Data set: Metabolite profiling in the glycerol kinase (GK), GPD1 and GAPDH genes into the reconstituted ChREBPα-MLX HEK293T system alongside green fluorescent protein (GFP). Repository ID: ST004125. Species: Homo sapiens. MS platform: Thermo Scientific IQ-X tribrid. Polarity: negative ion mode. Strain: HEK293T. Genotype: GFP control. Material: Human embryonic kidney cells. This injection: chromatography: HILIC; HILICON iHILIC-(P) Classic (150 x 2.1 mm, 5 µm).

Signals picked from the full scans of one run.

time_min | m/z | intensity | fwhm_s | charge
1.48 | 157.123 | 4.3e7 | 4 | 1
1.48 | 171.139 | 1.1e7 | 4 | 1
1.48 | 89.024 | 1.1e6 | 68 | -
1.48 | 185.154 | 9.4e5 | 4 | -
1.48 | 116.959 | 7.2e5 | 4 | -
1.48 | 100.986 | 4.8e5 | 4 | -
1.48 | 116.928 | 4.6e5 | 4 | -
1.48 | 248.973 | 4.1e5 | 4 | -
1.48 | 273.098 | 3.8e5 | 4 | -
1.48 | 134.895 | 3.7e5 | 13 | -
1.48 | 177.092 | 3.6e5 | 6 | -
1.48 | 253.144 | 3.4e5 | 4 | -
1.48 | 76.970 | 3.4e5 | 16 | -
1.48 | 234.077 | 3.3e5 | 6 | -
1.48 | 229.144 | 3.3e5 | 4 | -
1.48 | 138.941 | 3.1e5 | 4 | -
1.48 | 166.054 | 2.6e5 | 16 | -
1.48 | 96.960 | 2.5e5 | 4 | -
1.48 | 227.165 | 2.4e5 | 4 | -
1.48 | 885.549 | 2.4e5 | 4 | -
1.48 | 215.129 | 2.4e5 | 4 | -
1.48 | 122.967 | 2.3e5 | 4 | -
1.51 | 94.981 | 1.2e6 | 76 | 1
1.51 | 173.118 | 1.0e6 | 6 | 1
1.51 | 213.149 | 8.9e5 | 6 | 1
1.51 | 200.093 | 2.7e5 | 6 | -
1.53 | 143.108 | 1.0e7 | 6 | 1
1.53 | 142.051 | 3.5e5 | 6 | -
1.53 | 215.165 | 3.0e5 | 9 | 1
1.53 | 116.043 | 2.8e5 | 6 | -
1.53 | 211.097 | 2.8e5 | 12 | 1
1.55 | 112.986 | 2.0e6 | 7 | 1
1.55 | 229.108 | 6.1e5 | 7 | 1
1.55 | 172.991 | 3.1e5 | 6 | -
1.58 | 145.087 | 4.7e5 | 7 | 1
1.58 | 159.102 | 4.2e5 | 12 | -
1.58 | 285.126 | 3.5e5 | 7 | 1
1.58 | 530.262 | 3.0e5 | 9 | 1
1.58 | 185.118 | 3.0e5 | 10 | 1
1.60 | 215.092 | 8.7e5 | 9 | 1
1.60 | 159.066 | 4.5e5 | 7 | -
1.60 | 241.108 | 3.5e5 | 19 | 1
1.60 | 257.103 | 2.7e5 | 12 | 1
1.60 | 524.299 | 2.5e5 | 7 | 1
1.63 | 129.055 | 6.3e7 | 6 | 1
1.63 | 130.059 | 4.5e6 | 6 | 1
1.63 | 87.009 | 2.2e6 | 6 | -
1.63 | 597.304 | 1.2e6 | 6 | 1
1.63 | 185.082 | 1.1e6 | 6 | 1
1.63 | 599.320 | 1.0e6 | 6 | 1
1.63 | 112.052 | 8.5e5 | 66 | -
1.63 | 227.092 | 4.6e5 | 18 | 1
1.63 | 242.176 | 4.0e5 | 6 | -
1.63 | 289.129 | 3.8e5 | 7 | 1
1.63 | 259.119 | 3.5e5 | 16 | 1
1.63 | 522.283 | 3.1e5 | 6 | 1
1.63 | 101.061 | 3.0e5 | 7 | -
1.63 | 619.288 | 2.7e5 | 6 | -
1.63 | 85.066 | 2.7e5 | 6 | -
1.63 | 175.097 | 2.6e5 | 9 | -
1.63 | 255.124 | 2.5e5 | 15 | 1
1.63 | 257.139 | 2.3e5 | 12 | 1
1.63 | 213.113 | 2.3e5 | 9 | -
1.65 | 171.103 | 1.0e6 | 12 | 1
1.68 | 241.144 | 5.2e5 | 10 | 1
1.68 | 199.097 | 4.9e5 | 7 | 1
1.68 | 187.134 | 4.8e5 | 9 | 1
1.68 | 331.142 | 2.7e5 | 7 | 2
1.70 | 115.076 | 3.4e6 | 6 | 1
1.70 | 201.077 | 9.0e5 | 7 | 1
1.70 | 187.097 | 2.9e5 | 12 | -
1.70 | 846.586 | 2.5e5 | 9 | 1
1.70 | 183.103 | 2.3e5 | 12 | 1
1.70 | 189.113 | 2.3e5 | 7 | -
1.73 | 131.071 | 3.0e6 | 7 | 1
1.73 | 820.570 | 5.4e5 | 12 | 1
1.73 | 818.555 | 2.5e5 | 9 | 1
1.75 | 202.108 | 1.4e7 | 6 | 1
1.75 | 236.093 | 7.0e6 | 7 | 1
1.75 | 792.539 | 5.1e5 | 9 | 1
1.75 | 165.056 | 4.4e5 | 6 | 1
1.75 | 205.108 | 2.6e5 | 7 | -
1.78 | 115.040 | 1.2e7 | 7 | 1
1.78 | 157.087 | 4.7e5 | 15 | 1
1.78 | 135.045 | 3.1e5 | 7 | -
1.78 | 195.033 | 2.7e5 | 7 | -
1.80 | 127.076 | 6.5e5 | 7 | 1
1.80 | 169.087 | 2.9e5 | 9 | 1
1.80 | 231.124 | 2.2e5 | 7 | 1
1.82 | 353.049 | 8.6e6 | 6 | 1
1.82 | 173.118 | 1.5e6 | 9 | 1
1.82 | 199.061 | 4.4e5 | 7 | 1
1.82 | 227.129 | 4.2e5 | 6 | 1
1.82 | 271.119 | 3.4e5 | 7 | 1
1.82 | 171.066 | 2.4e5 | 15 | 1
1.85 | 245.103 | 6.4e5 | 12 | 1
1.85 | 139.076 | 3.4e5 | 6 | -
1.85 | 371.059 | 2.4e5 | 7 | 1
1.87 | 97.066 | 2.7e6 | 6 | 1
1.87 | 173.045 | 1.8e6 | 7 | 1
1.87 | 159.066 | 1.3e6 | 9 | 1
1.87 | 101.024 | 1.2e6 | 6 | 1
1.87 | 763.560 | 2.5e5 | 9 | 1
1.90 | 220.065 | 2.9e6 | 6 | 1
1.90 | 117.056 | 2.8e6 | 4 | -
1.90 | 126.002 | 5.2e5 | 9 | -
1.90 | 192.066 | 4.4e5 | 6 | 1
1.90 | 125.061 | 4.2e5 | 13 | 1
1.90 | 169.051 | 4.0e5 | 7 | 1
1.90 | 436.283 | 2.7e5 | 7 | 1
1.92 | 157.051 | 1.0e6 | 7 | -
1.92 | 203.092 | 7.4e5 | 9 | 1
1.92 | 478.294 | 6.0e5 | 7 | 1
1.92 | 241.119 | 5.9e5 | 6 | 1
1.92 | 213.077 | 5.0e5 | 7 | 1
1.92 | 234.044 | 3.3e5 | 7 | 1
1.92 | 201.113 | 3.1e5 | 9 | -
1.92 | 200.056 | 2.4e5 | 7 | 1
1.95 | 190.054 | 1.8e7 | 6 | 1
1.95 | 188.093 | 7.9e6 | 6 | 1
1.95 | 101.061 | 1.6e6 | 9 | 1
1.95 | 142.051 | 1.2e6 | 6 | 1
1.95 | 148.044 | 1.0e6 | 6 | 1
1.95 | 143.071 | 9.8e5 | 9 | 1
1.95 | 194.013 | 8.6e5 | 12 | 1
1.95 | 118.059 | 5.6e5 | 6 | 1
1.95 | 452.278 | 3.6e5 | 6 | 1
1.95 | 231.087 | 3.1e5 | 9 | -
1.95 | 176.039 | 2.8e5 | 6 | -
1.95 | 71.050 | 2.6e5 | 6 | -
1.97 | 121.029 | 8.2e6 | 7 | 1
2.00 | 209.046 | 4.9e5 | 7 | 1
2.00 | 159.103 | 3.4e5 | 13 | 1
2.02 | 158.082 | 2.6e6 | 7 | 1
2.02 | 174.023 | 1.1e6 | 13 | 1
2.02 | 178.051 | 8.7e5 | 6 | -
2.02 | 116.072 | 4.4e5 | 7 | 1
2.02 | 130.033 | 3.6e5 | 10 | -
2.02 | 112.040 | 2.9e5 | 44 | 1
2.05 | 582.341 | 7.5e5 | 6 | 1
2.05 | 175.061 | 3.6e5 | 9 | 1
2.05 | 435.252 | 3.3e5 | 7 | 1
2.05 | 172.061 | 3.2e5 | 7 | 1
2.10 | 129.056 | 1.9e6 | 11 | 1
2.10 | 556.325 | 9.3e5 | 6 | 1
2.10 | 87.009 | 7.4e5 | 9 | 1
2.10 | 146.028 | 6.2e5 | 8 | 1
2.10 | 176.039 | 5.7e5 | 9 | 1
2.10 | 409.236 | 4.3e5 | 6 | 1
2.10 | 188.056 | 3.2e5 | 11 | 1
2.10 | 128.035 | 3.0e5 | 12 | 1
2.12 | 145.051 | 1.2e6 | 8 | 1
2.12 | 127.040 | 4.1e5 | 9 | 1
2.12 | 217.108 | 4.0e5 | 12 | 1
2.12 | 554.310 | 2.3e5 | 6 | 1
2.15 | 275.104 | 3.7e5 | 6 | -
2.15 | 143.035 | 2.3e5 | 8 | -
2.17 | 87.045 | 1.0e6 | 8 | 1
2.17 | 136.991 | 5.7e5 | 8 | 1
2.20 | 100.023 | 1.7e6 | 5 | 1
2.20 | 144.012 | 1.1e6 | 5 | 1
2.20 | 178.027 | 7.1e5 | 6 | -
2.20 | 357.061 | 5.0e5 | 6 | -
2.20 | 245.114 | 4.2e5 | 6 | -
2.22 | 192.033 | 5.4e6 | 6 | 1
2.22 | 162.023 | 3.3e6 | 6 | -
2.22 | 115.040 | 2.1e6 | 6 | 1
2.22 | 103.040 | 1.9e6 | 6 | -
2.22 | 114.056 | 1.7e6 | 6 | 1
2.22 | 191.083 | 7.9e5 | 5 | -
2.22 | 158.046 | 4.6e5 | 6 | -
2.22 | 84.045 | 3.4e5 | 6 | -
2.22 | 143.071 | 2.9e5 | 6 | -
2.25 | 100.986 | 9.2e5 | 6 | -
2.25 | 122.967 | 8.5e5 | 6 | -
2.25 | 188.939 | 5.8e5 | 8 | -
2.25 | 96.970 | 3.2e5 | 15 | -
2.25 | 166.957 | 2.9e5 | 6 | -
2.27 | 252.088 | 3.6e5 | 6 | 1
2.40 | 110.976 | 4.0e5 | 13 | -
2.51 | 100.023 | 3.8e5 | 16 | -
2.53 | 134.047 | 4.7e5 | 22 | 1
2.53 | 145.051 | 4.0e5 | 6 | 1
2.53 | 121.041 | 4.0e5 | 11 | 1
2.53 | 191.083 | 2.4e5 | 16 | 1
2.69 | 129.019 | 5.1e6 | 8 | 1
2.69 | 85.029 | 1.5e6 | 8 | 1
2.69 | 88.040 | 2.8e5 | 6 | -
2.72 | 94.981 | 6.5e5 | 6 | -
2.77 | 89.024 | 5.8e5 | 12 | -
2.79 | 166.018 | 9.6e5 | 14 | 1
2.79 | 160.061 | 7.1e5 | 20 | 1
2.79 | 115.004 | 3.6e5 | 8 | 1
2.79 | 252.088 | 2.8e5 | 20 | 1
2.82 | 130.051 | 1.0e6 | 11 | 1
2.85 | 218.103 | 6.7e6 | 14 | 1
2.85 | 168.066 | 1.8e6 | 8 | 1
2.85 | 88.040 | 9.6e5 | 12 | 1
2.85 | 190.018 | 3.2e5 | 17 | 1
2.87 | 281.099 | 3.9e5 | 11 | 1
2.90 | 126.905 | 7.2e5 | 9 | -
2.90 | 130.051 | 5.4e5 | 6 | -
2.92 | 190.072 | 1.0e6 | 12 | 1
2.92 | 90.028 | 2.7e5 | 6 | -
2.97 | 90.028 | 3.6e5 | 6 | -
3.08 | 89.024 | 2.1e7 | 15 | 1
3.28 | 89.021 | 2.5e5 | 7 | -
3.57 | 90.028 | 1.9e6 | 7 | 1
3.64 | 186.045 | 2.0e6 | 52 | -
3.64 | 181.050 | 2.5e5 | 46 | 1
3.67 | 187.042 | 8.3e6 | 52 | 1
3.67 | 90.028 | 2.1e6 | 9 | -
3.67 | 201.038 | 3.0e5 | 6 | -
3.72 | 89.022 | 3.8e5 | 23 | -
3.74 | 89.027 | 1.2e6 | 22 | 1
3.76 | 293.033 | 4.7e5 | 13 | 1
3.79 | 87.009 | 2.6e5 | 35 | -
3.84 | 89.024 | 6.2e7 | 41 | 1
3.84 | 90.028 | 2.5e6 | 15 | -
3.89 | 221.012 | 3.5e6 | 7 | 1
3.89 | 201.038 | 1.8e6 | 6 | -
3.89 | 129.017 | 8.1e5 | 6 | -
3.89 | 160.061 | 6.3e5 | 6 | 1
3.89 | 73.029 | 2.7e5 | 6 | -
3.89 | 150.999 | 2.6e5 | 7 | -
3.89 | 111.006 | 2.3e5 | 6 | -
3.89 | 122.967 | 2.3e5 | 7 | -
3.91 | 212.007 | 6.3e5 | 4 | 2
3.91 | 119.035 | 4.6e5 | 7 | 1
3.91 | 94.980 | 2.8e5 | 6 | -
3.94 | 146.046 | 5.8e6 | 6 | 1
3.94 | 102.056 | 3.6e5 | 6 | 1
3.96 | 89.024 | 9.3e6 | 6 | -
4.01 | 112.052 | 3.5e5 | 15 | 1
4.09 | 124.991 | 1.2e6 | 8 | 1
4.11 | 259.073 | 2.6e5 | 6 | 1
4.16 | 237.091 | 6.9e6 | 13 | 1
4.16 | 475.190 | 3.6e5 | 9 | 1
4.21 | 89.024 | 1.8e7 | 12 | 1
4.24 | 128.035 | 7.9e7 | 9 | 1
4.24 | 129.039 | 4.5e6 | 9 | 1
4.24 | 90.028 | 6.4e5 | 4 | 1
4.24 | 76.970 | 2.8e5 | 12 | -
4.24 | 112.986 | 2.7e5 | 12 | -
4.24 | 144.030 | 2.4e5 | 9 | 1
4.24 | 126.020 | 2.3e5 | 9 | -
4.24 | 257.078 | 2.3e5 | 7 | 1
4.26 | 94.981 | 9.4e5 | 33 | -
4.26 | 150.017 | 6.4e5 | 12 | 1
4.26 | 279.060 | 6.2e5 | 10 | 1
4.26 | 89.027 | 3.0e5 | 9 | -
4.26 | 176.056 | 2.3e5 | 7 | 1
4.29 | 128.029 | 2.2e5 | 15 | -
4.31 | 89.024 | 1.4e7 | 13 | -
4.39 | 217.083 | 3.4e6 | 9 | 1
4.39 | 74.025 | 7.5e5 | 6 | 1
4.39 | 455.181 | 6.0e5 | 9 | 1
4.41 | 116.035 | 7.5e5 | 10 | 1
4.41 | 98.025 | 2.9e5 | 15 | 1
4.41 | 104.035 | 2.4e5 | 7 | 1
4.44 | 146.046 | 1.1e7 | 10 | 1
4.51 | 164.071 | 1.3e7 | 9 | 1
4.51 | 147.045 | 7.9e5 | 7 | -
4.51 | 74.025 | 6.9e5 | 10 | -
4.51 | 78.919 | 4.9e5 | 7 | -
4.51 | 128.039 | 4.8e5 | 7 | -
4.51 | 192.033 | 4.4e5 | 9 | 1
4.53 | 80.917 | 7.8e5 | 10 | -
4.56 | 187.072 | 2.9e5 | 9 | 1
4.58 | 89.024 | 7.7e6 | 26 | -
4.61 | 78.919 | 6.9e5 | 10 | -
4.61 | 187.042 | 6.0e5 | 6 | 1
4.63 | 150.017 | 5.3e5 | 9 | 1
4.71 | 129.039 | 5.5e5 | 6 | -
4.71 | 203.067 | 2.3e5 | 14 | 1
4.81 | 94.981 | 6.7e5 | 8 | -
4.81 | 187.042 | 3.0e5 | 6 | -
4.86 | 94.981 | 9.2e5 | 14 | -
4.99 | 89.025 | 4.5e6 | 9 | -
5.02 | 130.087 | 2.0e7 | 8 | 1
5.02 | 151.026 | 2.2e6 | 9 | 1
5.02 | 131.091 | 1.4e6 | 8 | 1
5.02 | 121.051 | 5.3e5 | 6 | 1
5.02 | 74.025 | 5.3e5 | 17 | 1
5.02 | 116.035 | 4.9e5 | 11 | -
5.09 | 116.072 | 2.6e5 | 11 | 1
5.12 | 96.970 | 3.8e5 | 9 | -
5.22 | 192.033 | 1.3e6 | 18 | 1
5.22 | 94.981 | 4.2e5 | 6 | -
5.27 | 130.087 | 1.1e7 | 11 | 1
5.27 | 131.091 | 7.1e5 | 11 | 1
5.32 | 96.970 | 9.0e5 | 14 | -
5.42 | 148.044 | 1.4e6 | 12 | 1
5.45 | 187.072 | 3.4e6 | 9 | 1
5.45 | 256.059 | 7.4e5 | 18 | 1
5.45 | 185.057 | 6.1e5 | 9 | 1
5.58 | 203.067 | 8.2e6 | 8 | 1
5.58 | 96.970 | 3.9e6 | 6 | 1
5.58 | 173.057 | 2.8e6 | 8 | 1
5.58 | 243.062 | 2.5e6 | 8 | 1
5.58 | 203.082 | 1.8e6 | 8 | 1
5.58 | 208.934 | 1.6e6 | 28 | -
5.58 | 94.981 | 9.9e5 | 8 | -
5.58 | 210.931 | 6.3e5 | 28 | -
5.58 | 134.895 | 5.0e5 | 8 | -
5.58 | 90.028 | 4.9e5 | 8 | 1
5.58 | 239.044 | 4.8e5 | 8 | 1
5.58 | 310.097 | 3.6e5 | 8 | 1
5.58 | 278.055 | 3.1e5 | 6 | 1
5.58 | 76.970 | 2.6e5 | 8 | -
5.58 | 418.183 | 2.5e5 | 9 | 1
5.58 | 265.094 | 2.4e5 | 6 | 1
5.60 | 157.025 | 4.2e5 | 12 | 1
5.60 | 108.902 | 3.1e5 | 9 | -
5.60 | 113.036 | 2.7e5 | 11 | 1
5.60 | 135.030 | 2.6e5 | 9 | 1
5.60 | 230.103 | 2.4e5 | 15 | 1
5.60 | 74.025 | 2.2e5 | 6 | -
5.62 | 89.024 | 9.9e6 | 6 | 1
5.62 | 96.970 | 2.8e6 | 4 | 1
5.62 | 92.928 | 5.6e5 | 23 | -
5.68 | 96.970 | 8.9e5 | 6 | -
5.68 | 186.113 | 3.4e5 | 15 | 1
5.73 | 94.925 | 3.9e5 | 23 | -
5.75 | 155.046 | 4.8e5 | 11 | 1
5.78 | 256.094 | 4.2e5 | 9 | 1
5.86 | 146.082 | 2.9e5 | 8 | 1
5.88 | 187.038 | 2.9e6 | 11 | 1
5.88 | 255.035 | 5.9e5 | 14 | 1
5.91 | 89.025 | 2.6e6 | 6 | -
5.93 | 192.033 | 3.0e6 | 12 | 1
5.93 | 233.078 | 1.2e6 | 6 | 1
5.93 | 274.104 | 2.8e5 | 6 | 1
5.96 | 152.996 | 9.0e5 | 9 | 1
5.99 | 173.057 | 8.0e5 | 9 | 1
5.99 | 392.167 | 4.0e5 | 9 | 1
6.01 | 116.072 | 4.2e6 | 9 | 1
6.01 | 98.967 | 8.3e5 | 6 | -
6.06 | 180.033 | 5.0e5 | 9 | 1
6.09 | 96.970 | 9.5e5 | 6 | -
6.09 | 236.060 | 5.9e5 | 9 | 1
6.11 | 98.967 | 1.7e6 | 6 | -
6.11 | 112.986 | 6.2e5 | 11 | -
6.14 | 114.056 | 3.1e7 | 7 | 1
6.14 | 115.059 | 1.7e6 | 7 | 1
6.14 | 92.928 | 7.9e5 | 16 | -
6.14 | 142.051 | 7.8e5 | 12 | 1
6.14 | 105.019 | 5.7e5 | 6 | -
6.14 | 90.028 | 5.2e5 | 6 | -
6.14 | 187.097 | 3.5e5 | 6 | 1
6.14 | 146.046 | 3.4e5 | 15 | -
6.14 | 132.868 | 3.3e5 | 13 | -
6.16 | 96.970 | 6.1e6 | 9 | -
6.16 | 154.087 | 1.9e6 | 13 | 1
6.16 | 232.065 | 7.8e5 | 12 | 1
6.16 | 360.087 | 7.2e5 | 6 | 1
6.16 | 89.026 | 6.2e5 | 13 | -
6.16 | 130.087 | 3.2e5 | 13 | 1
6.16 | 89.028 | 2.8e5 | 13 | -
6.16 | 134.865 | 2.5e5 | 13 | -
6.16 | 293.010 | 2.3e5 | 7 | -
6.18 | 128.035 | 3.0e6 | 6 | -
6.18 | 134.895 | 8.8e5 | 9 | -
6.18 | 90.028 | 7.4e5 | 9 | -
6.18 | 143.035 | 7.4e5 | 12 | 1
6.18 | 113.024 | 6.1e5 | 12 | 1
6.18 | 101.024 | 6.0e5 | 10 | 1
6.18 | 131.035 | 3.0e5 | 12 | 1
6.18 | 136.892 | 2.7e5 | 9 | -
6.21 | 367.105 | 1.8e6 | 9 | 1
6.21 | 149.045 | 1.5e6 | 9 | 1
6.21 | 161.045 | 7.3e5 | 12 | 1
6.21 | 366.109 | 4.7e5 | 9 | -
6.21 | 87.009 | 3.9e5 | 13 | 1
6.21 | 119.035 | 3.9e5 | 9 | 1
6.21 | 71.014 | 3.3e5 | 12 | 1
6.23 | 215.032 | 4.1e7 | 12 | 1
6.23 | 89.024 | 2.2e7 | 13 | 1
6.23 | 179.056 | 7.0e6 | 10 | 1
6.23 | 157.037 | 1.8e6 | 9 | 1
6.23 | 112.986 | 9.2e5 | 12 | 1
6.23 | 102.020 | 5.9e5 | 13 | 1
6.23 | 94.925 | 5.8e5 | 6 | -
6.23 | 245.043 | 5.5e5 | 9 | -
6.23 | 125.001 | 3.1e5 | 10 | -
6.23 | 110.899 | 2.3e5 | 13 | -
6.26 | 96.970 | 6.2e6 | 7 | 1
6.26 | 128.035 | 5.6e6 | 7 | 1
6.26 | 275.071 | 7.1e5 | 7 | 1
6.26 | 283.030 | 3.0e5 | 6 | 1
6.26 | 288.778 | 2.5e5 | 13 | -
6.28 | 208.934 | 4.5e5 | 9 | -
6.28 | 222.044 | 3.3e5 | 9 | 1
6.28 | 117.019 | 2.9e5 | 21 | 1
6.30 | 135.030 | 6.9e6 | 7 | 1
6.30 | 75.009 | 4.5e5 | 7 | -
6.48 | 167.021 | 1.8e6 | 6 | -
6.48 | 211.001 | 1.2e6 | 6 | -
6.48 | 316.097 | 1.0e6 | 6 | 1
6.51 | 245.043 | 1.3e7 | 6 | 1
